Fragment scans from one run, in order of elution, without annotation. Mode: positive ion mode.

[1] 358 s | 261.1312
(148.001,6) (148.083,6) (158.130,6) (161.208,8) (168.991,8) (200.029,7) (211.068,9) (219.076,7) (227.072,8) (229.008,6) (229.197,7) (236.941,7) (239.827,7) (245.155,9) (245.233,7) (258.276,12) (259.277,17) (261.129,100)

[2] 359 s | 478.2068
(111.082,7) (150.066,8) (188.111,9) (201.047,7) (207.101,8) (209.048,7) (239.134,7) (291.189,11) (294.966,7) (319.122,7) (353.252,7) (354.229,7) (367.236,8) (444.202,7) (460.192,14) (461.201,12) (476.206,8) (478.205,100)

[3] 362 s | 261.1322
(122.057,7) (125.099,7) (131.002,9) (133.037,6) (133.101,7) (137.131,8) (147.116,7) (151.124,9) (171.034,7) (181.003,7) (181.054,6) (197.090,8) (210.109,8) (217.075,8) (243.112,7) (245.223,11) (259.281,21) (261.131,100)

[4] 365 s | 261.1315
(101.946,8) (104.909,8) (121.895,9) (139.143,10) (144.066,9) (146.979,8) (153.063,9) (157.013,10) (167.003,8) (179.107,9) (186.936,9) (188.097,12) (235.080,10) (245.225,13) (259.115,13) (259.164,17) (259.281,17) (261.131,100)

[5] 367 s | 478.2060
(149.056,3) (188.101,3) (202.116,2) (215.942,2) (245.040,2) (264.141,2) (285.002,2) (287.166,5) (318.113,6) (359.969,2) (384.214,2) (413.964,2) (446.176,3) (460.195,16) (461.199,3) (462.194,4) (475.290,4) (478.206,100)

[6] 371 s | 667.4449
(171.041,13) (209.077,20) (239.095,100) (257.106,51) (275.118,34) (276.116,12) (319.186,11) (335.188,54) (336.194,16) (337.235,16) (341.217,12) (353.198,45) (354.203,14) (360.165,11) (369.153,11) (395.126,11) (439.235,10) (535.322,12)

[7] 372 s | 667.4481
(209.086,9) (239.094,99) (240.097,27) (253.112,11) (257.105,37) (258.108,8) (275.120,9) (299.113,8) (335.187,100) (336.192,12) (337.233,13) (353.197,49) (354.197,17) (371.209,30) (382.230,9) (439.232,13) (440.243,11) (535.332,22)

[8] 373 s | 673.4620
(142.081,6) (163.070,7) (199.126,6) (216.108,9) (233.122,7) (245.110,7) (257.109,10) (275.120,7) (315.188,6) (335.191,8) (337.234,18) (337.270,7) (341.208,10) (359.216,100) (360.218,24) (361.222,7) (587.156,6) (670.336,9)

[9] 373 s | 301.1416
(145.095,4) (164.106,4) (172.003,5) (177.112,4) (193.115,4) (202.171,4) (205.131,4) (207.134,3) (213.097,3) (231.142,3) (231.173,4) (247.164,4) (250.179,4) (267.216,7) (282.220,5) (282.284,4) (285.223,6) (301.140,100)

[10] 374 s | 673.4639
(93.067,6) (141.150,6) (179.110,6) (185.161,6) (191.066,8) (215.094,6) (227.060,6) (245.119,9) (257.109,23) (258.114,13) (289.086,7) (337.241,15) (341.201,17) (342.225,9) (359.218,100) (360.217,32) (388.242,7) (671.407,8)

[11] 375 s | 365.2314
(123.080,5) (146.983,5) (149.058,5) (181.888,5) (208.142,5) (221.110,5) (235.129,22) (239.098,8) (239.130,5) (247.131,19) (249.201,5) (265.141,100) (291.184,4) (305.122,4) (329.220,5) (335.188,6) (336.190,7) (365.230,63)

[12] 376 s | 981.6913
(239.095,75) (257.106,26) (258.104,20) (261.099,14) (269.103,17) (275.111,30) (335.188,100) (341.209,22) (353.198,37) (359.210,19) (372.205,16) (479.223,15) (535.325,24) (553.349,16) (631.430,15) (667.444,54) (668.449,21) (673.453,13)

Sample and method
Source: Cyanobacteria
Mass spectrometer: maXis
Preparation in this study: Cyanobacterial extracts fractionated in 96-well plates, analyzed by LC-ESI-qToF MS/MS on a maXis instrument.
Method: LC-ESI-qToF MS/MS, maXis
Study: Cyanobacteria
